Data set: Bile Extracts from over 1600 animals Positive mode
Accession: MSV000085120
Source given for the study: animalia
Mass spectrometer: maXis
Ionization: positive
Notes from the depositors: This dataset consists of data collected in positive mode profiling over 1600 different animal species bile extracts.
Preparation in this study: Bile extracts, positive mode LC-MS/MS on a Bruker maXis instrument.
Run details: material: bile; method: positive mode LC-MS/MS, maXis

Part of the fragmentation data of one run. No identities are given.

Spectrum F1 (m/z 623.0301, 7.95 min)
125.9938/0.05
287.9368/0.06
289.9480/0.08
291.9377/0.04
311.9464/0.06
331.9506/0.12
332.9418/0.04
349.9604/0.06
351.9624/0.08
353.9557/0.05
371.9723/0.05
373.9660/0.08
393.9652/0.23
411.9390/0.05
413.9695/0.11
415.9720/0.21
416.9645/0.05
455.9898/0.23
457.9918/0.05
475.9958/0.16
476.9965/0.06
477.9892/0.40
478.9805/0.05
540.0068/1.00
541.0043/0.12
557.9669/0.08
558.0174/0.27
623.0316/0.90

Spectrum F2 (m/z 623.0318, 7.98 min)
184.0759/0.06
204.9744/0.06
247.9361/0.07
289.9410/0.12
291.9244/0.06
329.9469/0.08
331.9432/0.12
336.9484/0.06
349.9682/0.07
351.9555/0.08
352.9465/0.08
353.9601/0.08
393.9674/0.28
395.9657/0.07
413.9794/0.16
415.9761/0.17
455.9850/0.15
456.9889/0.06
457.9889/0.06
475.9889/0.33
477.9162/0.08
477.9899/0.32
478.9879/0.08
539.9169/0.10
540.0045/1.00
541.0082/0.14
558.0150/0.44
623.0240/0.75

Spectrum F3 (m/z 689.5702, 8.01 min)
147.1154/0.03
161.1321/0.04
184.0212/0.03
184.0729/1.00
185.0695/0.07
189.1657/0.04
236.2372/0.03
303.2271/0.16
304.2405/0.05
319.1847/0.15
320.1875/0.08
321.2375/0.05
369.3528/0.12
370.3521/0.04
687.5248/0.07

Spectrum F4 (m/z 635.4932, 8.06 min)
158.9639/0.11
161.1221/0.07
184.0732/0.29
200.9517/0.05
215.1807/0.05
226.9443/0.09
236.2360/0.11
250.2551/0.32
251.2589/0.09
252.2076/0.05
252.2610/0.05
253.1384/0.09
255.1963/0.08
264.1957/0.08
264.2691/0.46
265.2577/0.08
266.1620/0.07
267.1565/1.00
268.0813/0.06
268.1543/0.17
268.2649/0.13
269.1586/0.06
282.2765/0.17
299.1793/0.05
322.8491/0.05
364.2779/0.05
618.6110/0.13
632.4101/0.08

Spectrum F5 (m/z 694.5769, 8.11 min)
95.0835/0.12
107.0862/0.09
121.0977/0.08
123.1143/0.14
133.1005/0.09
135.1051/0.09
147.1101/0.11
161.1289/0.35
179.1808/0.14
184.0285/0.08
184.0731/1.00
189.1633/0.08
216.9266/0.10
217.1974/0.10
226.9473/0.17
233.2268/0.09
243.2003/0.11
249.1989/0.10
259.2545/0.09
276.1978/0.36
277.1670/0.10
277.1931/0.13
294.2063/0.39
295.2099/0.08
308.2251/0.15
369.3492/0.67
370.3520/0.26
371.3272/0.09

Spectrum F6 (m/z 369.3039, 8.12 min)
107.0867/0.10
109.1058/0.06
110.1084/0.05
125.0040/0.05
131.0827/0.07
135.1095/0.08
147.1149/0.13
149.1375/0.09
161.1285/0.07
162.1253/0.05
165.0221/0.05
175.1440/0.05
184.0724/1.00
184.8951/0.10
185.0821/0.08
193.2061/0.06
210.0083/0.05
215.1825/0.05
245.2296/0.06
274.2343/0.08
274.2560/0.13
285.0092/0.05
288.2697/0.10
310.1571/0.05

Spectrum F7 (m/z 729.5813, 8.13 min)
146.9830/0.10
184.0737/1.00
185.0762/0.06
196.0743/0.07
361.2333/0.76
362.2383/0.13
543.5002/0.04
544.5064/0.10
545.5070/0.04
668.4947/0.07
729.5793/0.43

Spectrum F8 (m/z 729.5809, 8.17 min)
146.9802/0.07
184.0737/1.00
185.0769/0.04
196.0707/0.05
361.2330/0.68
362.2398/0.12
544.4999/0.07
668.4962/0.09
727.5792/0.05
729.5809/0.45

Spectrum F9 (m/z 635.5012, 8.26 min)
158.9633/0.11
165.1578/0.04
175.1502/0.08
184.0626/0.09
184.8806/0.05
224.2268/0.05
226.8818/0.05
226.9521/0.36
227.9543/0.04
236.2337/0.19
238.2538/0.05
250.2544/0.32
253.1410/0.08
254.2500/0.04
255.2602/0.04
263.8115/0.04
264.2696/0.35
265.1942/0.04
265.2725/0.09
267.1547/1.00
268.1630/0.18
268.2580/0.11
269.1591/0.05
269.2658/0.05
282.2764/0.08
294.9554/0.04
538.5015/0.04
635.5029/0.40

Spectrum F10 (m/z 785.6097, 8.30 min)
184.0726/1.00
185.0754/0.11
310.9325/0.04
378.9113/0.03
419.2712/0.16

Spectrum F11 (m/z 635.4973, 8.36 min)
158.9479/0.04
158.9666/0.10
200.9557/0.05
226.9233/0.04
226.9540/0.16
236.2403/0.11
250.2464/0.20
252.2466/0.03
253.1423/0.07
255.2516/0.05
264.2634/0.23
266.1846/0.05
267.1547/1.00
268.1167/0.06
268.1618/0.20
282.2745/0.06
283.2712/0.04
336.9276/0.03
339.3567/0.03
352.9188/0.03
369.3350/0.04
635.5051/0.31

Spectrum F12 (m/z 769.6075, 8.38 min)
146.9814/0.04
184.0144/0.04
184.0723/1.00
185.0699/0.06
196.0726/0.16
226.9489/0.15
371.2535/0.04
389.2632/0.52
390.2169/0.04
390.2683/0.10
391.2647/0.06
403.2036/0.04
403.2480/0.04
404.2359/0.05
405.2552/0.06
419.2900/0.03
767.5767/0.05
769.6077/0.22

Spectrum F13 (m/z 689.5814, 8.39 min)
107.0872/0.03
147.1040/0.04
149.1323/0.06
175.1457/0.08
184.0725/1.00
185.0737/0.08
219.2068/0.05
226.9499/0.06
243.2158/0.05
303.2323/0.13
304.2370/0.05
319.1868/0.55
320.1852/0.10
321.2417/0.06
369.3550/0.16
370.3643/0.04
687.4418/0.07
687.5295/0.15

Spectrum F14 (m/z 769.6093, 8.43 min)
161.1363/0.06
184.0181/0.04
184.0725/1.00
185.0783/0.10
196.0744/0.13
226.9521/0.19
267.1417/0.03
361.2154/0.03
369.3535/0.03
371.2562/0.06
389.1538/0.04
389.2651/0.50
390.2669/0.18
391.2081/0.04
391.2336/0.05
391.2847/0.05
403.2281/0.04
404.2473/0.11
405.2378/0.06
570.4946/0.03
594.5089/0.03
767.5479/0.03
767.5931/0.04
769.6010/0.35

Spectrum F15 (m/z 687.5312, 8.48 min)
109.1021/0.05
135.1161/0.03
137.0990/0.04
147.1077/0.04
149.1345/0.03
161.1308/0.08
175.1507/0.03
184.0725/0.82
185.0757/0.06
216.9130/0.04
226.9544/0.03
243.2049/0.05
272.1651/0.03
273.2781/0.03
293.2900/0.03
301.2149/0.04
303.2318/0.21
304.2355/0.04
319.1219/0.07
319.1841/1.00
320.1912/0.21
321.2119/0.05
321.2415/0.04
360.3197/0.04
369.3512/0.27
685.4176/0.04
687.5256/0.34

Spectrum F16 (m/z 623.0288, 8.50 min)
125.9932/0.07
158.9636/0.06
168.0046/0.07
226.9548/0.09
245.9294/0.07
269.9368/0.07
289.9453/0.16
331.9522/0.12
333.9378/0.07
349.9589/0.11
351.9586/0.16
393.9724/0.22
395.9733/0.06
413.9721/0.28
415.9760/0.13
455.9894/0.35
457.9798/0.08
475.9923/0.38
477.9948/0.39
478.9946/0.08
494.0090/0.13
539.9305/0.10
540.0051/1.00
540.9775/0.10
541.0106/0.10
558.0117/0.25
559.0132/0.11
623.0369/0.94

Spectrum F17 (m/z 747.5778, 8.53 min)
146.9820/0.05
184.0742/1.00
185.0686/0.06
196.0757/0.18
200.9533/0.22
201.9419/0.05
207.2084/0.04
226.9477/0.07
336.9275/0.10
346.1928/0.11
347.2025/0.05
349.1602/0.04
349.1951/0.07
369.3429/0.05
375.2366/0.08
376.2631/0.08
377.2252/0.05
378.2224/0.80
379.1591/0.07
379.2121/0.23
379.2635/0.07
391.2544/0.05
566.4951/0.08
570.5223/0.04
743.5937/0.05
744.5549/0.11
745.5718/0.10
747.5677/0.26

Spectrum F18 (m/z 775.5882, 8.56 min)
146.9775/0.11
184.0722/1.00
185.0756/0.07
200.9518/0.08
201.1707/0.06
226.9576/0.08
285.0390/0.06
387.2390/0.07
389.2330/0.29
391.2465/0.08
403.2331/0.06
404.2335/0.18
405.1904/0.07
405.2520/0.20
407.2330/0.24
408.2165/0.08
408.2455/0.07
594.4366/0.07
594.5213/0.47
595.5116/0.14
596.5466/0.28
717.5627/0.07
718.5159/0.23
719.5307/0.14
720.5327/0.22
771.5811/0.07
772.5887/0.17
773.6077/0.30

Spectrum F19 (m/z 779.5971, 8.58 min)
146.9834/0.11
184.0246/0.04
184.0733/1.00
185.0732/0.04
200.9513/0.05
226.9494/0.04
232.9035/0.03
369.3513/0.04
594.5222/0.22
595.5228/0.12
596.5335/0.27
597.5415/0.12
598.5389/0.06
718.5213/0.10
719.5099/0.05
720.5366/0.16
721.5124/0.06
722.5172/0.03
776.5725/0.06
777.5834/0.09
779.5956/0.08

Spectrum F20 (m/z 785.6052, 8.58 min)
125.0014/0.04
184.0732/1.00
185.0751/0.10
200.9544/0.06
226.9481/0.04
349.2011/0.05
378.9157/0.04
397.2065/0.04
417.2602/0.03
419.2786/0.28
420.2792/0.11
421.2799/0.04
717.5314/0.03
785.6040/0.17

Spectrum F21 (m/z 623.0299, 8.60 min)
204.9654/0.07
216.9250/0.08
269.9366/0.07
289.9359/0.15
291.9413/0.09
292.9195/0.09
309.9484/0.07
311.2867/0.09
329.9547/0.10
331.9539/0.20
340.3624/0.09
349.9683/0.12
391.9650/0.11
393.9679/0.18
395.9758/0.09
413.9730/0.24
415.9568/0.11
416.9495/0.08
455.9873/0.31
457.9785/0.07
475.9948/0.25
477.9837/0.40
478.9674/0.07
540.0076/0.93
541.0060/0.11
541.9921/0.07
558.0186/0.40
623.0336/1.00

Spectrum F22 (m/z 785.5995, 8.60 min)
146.9795/0.04
184.0726/1.00
185.0747/0.08
200.9544/0.03
226.9498/0.06
349.1986/0.05
397.1923/0.04
405.2633/0.04
418.2564/0.05
419.2745/0.29
420.2806/0.10
421.2584/0.06
716.5498/0.03
717.4772/0.04
717.5399/0.04
729.4816/0.03
782.5845/0.03
783.6046/0.04
785.6087/0.17

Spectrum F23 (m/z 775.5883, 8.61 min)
146.9818/0.36
184.0218/0.08
184.0732/1.00
185.0708/0.14
200.9491/0.17
226.9447/0.08
310.9323/0.09
369.3494/0.09
389.2326/0.28
403.2275/0.12
404.2316/0.19
405.2458/0.25
406.2603/0.14
407.2354/0.32
408.2362/0.16
410.2748/0.10
594.5204/0.69
595.5252/0.21
596.4614/0.17
596.5334/0.38
718.5161/0.25
719.4670/0.09
719.5141/0.14
720.5267/0.27
772.4897/0.11
772.5839/0.25
773.5873/0.58
775.5824/0.45

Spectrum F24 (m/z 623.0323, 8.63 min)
200.9551/0.08
216.9201/0.18
226.9534/0.13
248.9743/0.09
265.9379/0.08
274.9263/0.09
289.9399/0.15
329.9599/0.08
331.0159/0.10
331.9557/0.14
333.9506/0.13
340.3515/0.09
349.9592/0.13
351.9550/0.10
371.9725/0.08
393.9722/0.29
395.9618/0.15
413.9752/0.15
415.9716/0.19
455.9593/0.08
455.9963/0.19
456.9911/0.11
475.9911/0.18
477.9865/0.37
540.0076/1.00
541.0132/0.17
558.0195/0.38
623.0364/0.81

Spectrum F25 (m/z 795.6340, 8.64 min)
146.9808/0.07
147.1170/0.05
158.9637/0.05
184.0731/1.00
185.0698/0.10
200.9542/0.05
226.9350/0.05
226.9523/0.04
237.1392/0.05
361.2231/0.07
369.3302/0.08
369.3623/0.05
383.2589/0.04
419.2725/0.20
420.2419/0.04
420.2853/0.04
456.8439/0.05
544.5047/0.04
570.5219/0.07
658.6123/0.06
668.5060/0.04
694.5299/0.05
728.5373/0.04
729.5743/0.07
730.5190/0.04
730.5790/0.06
792.6575/0.05
793.5541/0.10

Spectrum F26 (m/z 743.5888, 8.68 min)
146.9780/0.03
184.0725/1.00
185.0749/0.05
196.0761/0.09
200.9508/0.25
336.9231/0.07
343.2074/0.04
346.1932/0.07
361.2303/0.29
362.2323/0.06
363.2159/0.03
373.2053/0.04
375.2487/0.10
376.2487/0.04
377.2270/0.09
378.2230/0.65
379.2253/0.13
389.2694/0.07
682.5262/0.03
741.5895/0.07
743.5878/0.21

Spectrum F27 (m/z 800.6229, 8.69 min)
146.9795/0.09
184.0739/1.00
185.0785/0.12
200.9513/0.09
226.9478/0.16
310.9338/0.05
361.2259/0.09
369.3482/0.09
395.2760/0.06
417.2701/0.08
419.2078/0.07
419.2746/0.71
420.2440/0.12
420.2816/0.32
421.2741/0.06
432.2799/0.17
433.2453/0.08
434.2556/0.05
435.3996/0.05
594.5650/0.05
620.5392/0.11
729.5378/0.09
729.5879/0.07
730.5637/0.05
731.5864/0.06
745.5302/0.11
754.5884/0.06
798.6043/0.13

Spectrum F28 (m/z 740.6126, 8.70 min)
146.9821/0.10
147.1162/0.07
158.9650/0.04
184.0273/0.04
184.0733/1.00
185.0792/0.09
196.0712/0.10
200.9507/0.13
226.9553/0.04
336.9318/0.04
338.2204/0.04
361.1760/0.04
361.2334/0.29
362.2377/0.08
369.3510/0.04
370.3520/0.06
374.2136/0.03
375.2348/0.08
377.2260/0.05
389.2713/0.09
556.4751/0.05
557.4955/0.03
558.5158/0.03
682.5172/0.04

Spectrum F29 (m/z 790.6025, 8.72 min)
143.0896/0.05
146.9823/0.06
158.9656/0.07
184.0727/1.00
185.0716/0.12
216.9204/0.06
226.9501/0.11
270.9756/0.06
388.2550/0.05
389.2257/0.14
403.2458/0.12
404.2408/0.07
405.2595/0.12
419.2242/0.07
419.2654/0.10
420.2722/0.13
421.2563/0.21
421.2986/0.11
608.5092/0.06
717.5487/0.05
725.5400/0.08
729.4924/0.06
729.5868/0.05
786.6096/0.08
787.6172/0.21
788.5295/0.08
788.5905/0.21
790.6035/0.24

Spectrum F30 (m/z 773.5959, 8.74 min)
146.9848/0.07
158.9600/0.14
184.0728/1.00
200.9508/0.17
226.9479/0.22
361.2166/0.08
362.9248/0.10
387.2428/0.14
389.2357/0.28
389.2686/0.31
390.2624/0.14
391.2006/0.14
391.2364/0.23
392.2491/0.10
402.2227/0.12
403.2353/0.19
404.2426/0.38
405.2615/0.45
406.2531/0.20
407.2361/0.41
407.3135/0.08
408.2470/0.12
594.5236/0.14
755.6024/0.15
769.5885/0.13
770.6095/0.23
771.5939/0.59
773.5914/0.83

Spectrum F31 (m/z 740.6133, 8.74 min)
146.9842/0.05
158.9637/0.04
161.1302/0.04
184.0729/1.00
185.0729/0.10
196.0711/0.06
200.9538/0.14
226.9469/0.04
277.1871/0.03
320.2233/0.04
324.2152/0.03
336.9113/0.08
338.2353/0.04
361.2356/0.49
362.2351/0.07
369.3293/0.07
369.3543/0.05
370.2343/0.03
370.3545/0.04
371.2615/0.04
375.2095/0.08
375.2477/0.04
377.2296/0.11
389.2643/0.05
391.2288/0.03
557.4896/0.05
680.4878/0.04
682.5164/0.05

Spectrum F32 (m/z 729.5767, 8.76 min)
184.0724/1.00
185.0775/0.04
349.1949/0.03
361.2337/0.46
362.2357/0.10
729.5763/0.25

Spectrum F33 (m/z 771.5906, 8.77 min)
158.9582/0.08
184.0725/1.00
185.0780/0.12
196.0748/0.10
200.9519/0.07
226.9490/0.40
324.2198/0.06
362.9233/0.07
369.3481/0.10
371.2533/0.10
387.2616/0.10
388.2441/0.07
389.2687/0.64
390.2668/0.16
391.2314/0.31
392.2505/0.07
401.2229/0.06
402.2100/0.07
402.2388/0.10
403.2281/0.12
404.2437/0.18
405.2601/0.43
406.2573/0.08
407.2427/0.14
419.2798/0.10
769.5641/0.16
769.6093/0.33
771.5896/0.49

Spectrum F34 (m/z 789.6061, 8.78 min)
146.9791/0.10
184.0736/1.00
185.0765/0.12
200.9488/0.11
226.9491/0.07
242.9533/0.04
310.9132/0.06
349.1926/0.05
369.3440/0.07
403.2471/0.15
419.2710/0.25
420.2744/0.21
421.2600/0.16
422.2444/0.07
446.9005/0.05
605.4983/0.05
729.4803/0.06
729.5933/0.06
732.5477/0.05
772.5692/0.05
785.5720/0.10
785.6156/0.08
786.5662/0.13
786.6064/0.16
787.4894/0.08
787.5715/0.18
787.6139/0.26
789.6008/0.44

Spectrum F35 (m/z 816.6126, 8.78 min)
124.0841/0.04
184.0733/1.00
185.0766/0.06
336.9122/0.03
447.2641/0.04
448.2673/0.11
570.5287/0.03
816.6095/0.18

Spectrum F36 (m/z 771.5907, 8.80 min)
184.0737/1.00
185.0750/0.06
200.9547/0.08
226.9518/0.46
361.2377/0.08
362.9283/0.07
369.3564/0.11
370.3552/0.06
371.2571/0.09
387.2465/0.15
389.2133/0.13
389.2639/0.50
390.2609/0.14
391.2465/0.39
392.2456/0.11
402.2250/0.12
403.2513/0.16
404.2498/0.23
405.2532/0.32
406.2623/0.12
407.2359/0.15
419.2689/0.07
729.5815/0.07
754.5654/0.06
755.5978/0.06
769.5546/0.21
769.6061/0.35
771.5916/0.52

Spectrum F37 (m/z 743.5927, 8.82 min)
98.0946/0.03
161.1112/0.03
184.0730/0.79
185.0736/0.05
196.0740/0.11
200.9512/0.30
226.9435/0.05
336.9098/0.07
346.1977/0.09
347.1905/0.03
349.1971/0.09
359.2187/0.06
361.1277/0.04
361.2337/1.00
362.2387/0.21
363.2382/0.06
369.3434/0.03
374.2339/0.06
375.2446/0.16
376.2401/0.05
377.2284/0.37
378.1367/0.03
378.2240/0.78
379.2146/0.12
389.2718/0.09
558.5372/0.03
741.5670/0.07
743.5908/0.74

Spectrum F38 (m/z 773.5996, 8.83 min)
158.9633/0.13
184.0716/0.78
196.0594/0.08
200.9529/0.18
226.9527/0.36
310.9186/0.09
369.3422/0.13
387.2504/0.12
389.1742/0.09
389.2602/0.34
390.2209/0.10
390.2663/0.14
391.2438/0.55
392.2415/0.12
402.2256/0.10
403.2448/0.22
404.2362/0.25
405.2552/0.58
406.2543/0.18
407.2376/0.45
408.2497/0.09
419.2826/0.11
594.5188/0.16
753.5799/0.14
769.6091/0.08
770.6168/0.15
771.5725/0.66
773.6063/1.00

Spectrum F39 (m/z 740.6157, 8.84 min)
95.0830/0.04
146.9880/0.04
161.1240/0.07
184.0732/1.00
185.0780/0.08
196.0683/0.17
200.9508/0.28
216.9114/0.04
226.9574/0.10
336.9246/0.05
343.2251/0.05
357.2157/0.05
361.1727/0.11
361.2299/0.92
362.2333/0.08
369.2926/0.04
369.3473/0.10
370.3387/0.06
375.2260/0.14
377.2281/0.34
378.2349/0.05
389.2709/0.06
556.5097/0.04
556.5383/0.04
680.5064/0.05
681.4990/0.07
682.5068/0.04
738.5511/0.04

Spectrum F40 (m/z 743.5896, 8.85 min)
184.0732/0.70
196.0728/0.10
200.9554/0.20
226.9462/0.04
336.9182/0.07
343.2195/0.05
346.1938/0.08
347.2087/0.03
349.1987/0.08
359.2216/0.04
361.2312/1.00
362.1715/0.03
362.2393/0.23
363.2482/0.04
369.3486/0.04
375.2457/0.15
376.2534/0.04
377.2274/0.34
378.2240/0.72
379.2263/0.08
389.2613/0.04
741.5593/0.07
743.5873/0.81

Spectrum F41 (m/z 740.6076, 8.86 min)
153.1333/0.03
158.9638/0.04
161.1262/0.03
184.0717/0.72
185.0764/0.06
196.0633/0.09
200.9548/0.12
216.9250/0.03
226.9421/0.04
295.2016/0.03
336.9256/0.15
349.2020/0.04
361.2333/1.00
362.1862/0.04
362.2430/0.16
363.2331/0.03
369.3399/0.13
370.1861/0.06
371.2263/0.04
373.2064/0.05
375.1974/0.06
375.2464/0.22
377.2305/0.34
378.2092/0.04
389.2618/0.04
556.4863/0.04
680.4867/0.05
738.5495/0.07

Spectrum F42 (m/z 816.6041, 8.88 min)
124.0902/0.04
184.0732/1.00
185.0653/0.07
216.9255/0.05
226.9547/0.06
242.9362/0.03
336.9307/0.04
369.3552/0.04
430.2499/0.04
435.2726/0.05
447.2731/0.03
448.1901/0.03
448.2653/0.26
449.2617/0.08
450.2816/0.03
451.2875/0.03
816.6139/0.29

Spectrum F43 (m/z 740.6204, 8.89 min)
109.1036/0.03
146.9815/0.07
158.9671/0.06
184.0248/0.04
184.0722/0.57
196.0690/0.05
200.9520/0.19
216.9186/0.04
219.2040/0.05
226.9531/0.05
270.9773/0.03
291.2276/0.05
336.9244/0.06
361.2311/1.00
362.2385/0.19
369.3470/0.16
370.2011/0.03
371.2218/0.04
373.1930/0.07
373.2331/0.03
374.2298/0.04
375.2455/0.24
376.2459/0.04
377.2279/0.47
378.1989/0.04
378.2434/0.06
738.5015/0.04
738.5460/0.08

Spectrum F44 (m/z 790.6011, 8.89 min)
146.9824/0.10
184.0722/1.00
200.9517/0.16
216.9237/0.11
223.1254/0.09
226.9546/0.21
310.9255/0.10
335.1810/0.07
378.9206/0.09
403.2452/0.24
405.2723/0.08
419.1903/0.07
419.2658/0.39
420.2817/0.19
421.2539/0.35
422.1978/0.11
422.2500/0.11
488.2615/0.07
609.5324/0.08
732.5146/0.08
771.5811/0.11
772.6037/0.09
786.6112/0.11
787.5815/0.26
788.4385/0.08
788.5858/0.28
788.6362/0.21
790.5981/0.46

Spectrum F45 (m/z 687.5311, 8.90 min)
135.0009/0.05
135.1160/0.06
147.1132/0.05
161.1330/0.05
175.1458/0.04
184.0717/0.11
189.1675/0.03
200.9522/0.03
201.1619/0.05
226.9391/0.03
243.2177/0.04
287.2828/0.05
303.1730/0.03
303.2290/0.10
317.1058/0.04
317.1718/0.25
318.1754/0.06
319.1840/1.00
320.1857/0.17
321.2180/0.06
322.1882/0.03
369.3409/0.12
684.6420/0.03
685.4207/0.04
685.5051/0.14
685.5923/0.03
687.5324/0.39

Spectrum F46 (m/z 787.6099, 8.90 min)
184.0715/0.78
200.9534/0.08
221.1197/0.07
226.9510/0.17
244.9754/0.06
310.9198/0.13
335.1738/0.07
349.1807/0.10
350.2129/0.06
378.9085/0.07
389.2379/0.06
397.2154/0.08
401.2741/0.09
403.2436/0.27
405.2512/0.07
417.2697/0.10
418.2632/0.18
419.2743/1.00
420.2104/0.09
420.2767/0.32
421.2633/0.35
422.2606/0.13
716.5925/0.07
717.5468/0.12
718.5569/0.06
771.5839/0.11
785.6122/0.55
787.6092/0.59

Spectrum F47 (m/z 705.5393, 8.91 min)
158.9613/0.08
184.0730/1.00
185.0736/0.06
200.9481/0.08
226.9523/0.16
303.2362/0.05
319.1896/0.13
320.1900/0.04
334.1832/0.03
349.1929/0.18
350.1979/0.04
369.3500/0.07
383.3655/0.08
702.5485/0.09
703.5621/0.04
705.5443/0.13

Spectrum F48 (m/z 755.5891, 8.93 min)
146.9825/0.11
184.0721/1.00
185.0730/0.04
387.2411/0.04
389.2429/0.13
390.2657/0.05
391.2424/0.34
570.5164/0.14
571.5231/0.07
694.5098/0.09
695.5142/0.05
753.5679/0.04
753.6022/0.07
755.5859/0.13

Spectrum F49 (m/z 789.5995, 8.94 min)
123.1169/0.08
174.9528/0.10
184.0717/0.62
200.9586/0.14
223.1283/0.08
226.9469/0.11
310.9290/0.12
335.1959/0.09
349.1931/0.07
378.9140/0.09
389.2186/0.07
391.2352/0.07
403.2441/0.15
405.2666/0.11
417.2531/0.10
418.2598/0.08
419.2247/0.21
419.2719/1.00
420.2372/0.27
420.2838/0.36
421.2520/0.35
422.2596/0.17
608.5290/0.08
771.5853/0.09
785.6044/0.16
786.5888/0.28
787.4106/0.06
787.6111/0.74

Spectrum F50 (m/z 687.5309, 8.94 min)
135.1076/0.03
146.0975/0.03
147.1126/0.12
148.1187/0.05
175.1458/0.03
184.0670/0.05
215.1820/0.04
218.9170/0.04
226.9544/0.05
233.2221/0.04
241.9300/0.03
278.1884/0.04
280.2312/0.04
303.1705/0.03
303.2083/0.11
317.0867/0.04
317.1707/0.84
318.1726/0.14
319.1280/0.09
319.1838/1.00
320.1956/0.23
321.1712/0.05
352.8075/0.03
369.3417/0.11
685.4042/0.10
685.5137/0.42
685.5828/0.05
687.5255/0.46

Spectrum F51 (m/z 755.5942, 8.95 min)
146.9816/0.07
184.0719/1.00
185.0776/0.05
226.9515/0.04
375.2372/0.03
377.2275/0.05
387.2486/0.05
388.2433/0.04
389.2343/0.17
389.2629/0.19
390.2598/0.07
391.2419/0.59
392.2423/0.05
570.5203/0.16
571.5249/0.08
694.4525/0.04
694.5104/0.12
695.5215/0.09
753.5854/0.05
755.5919/0.14
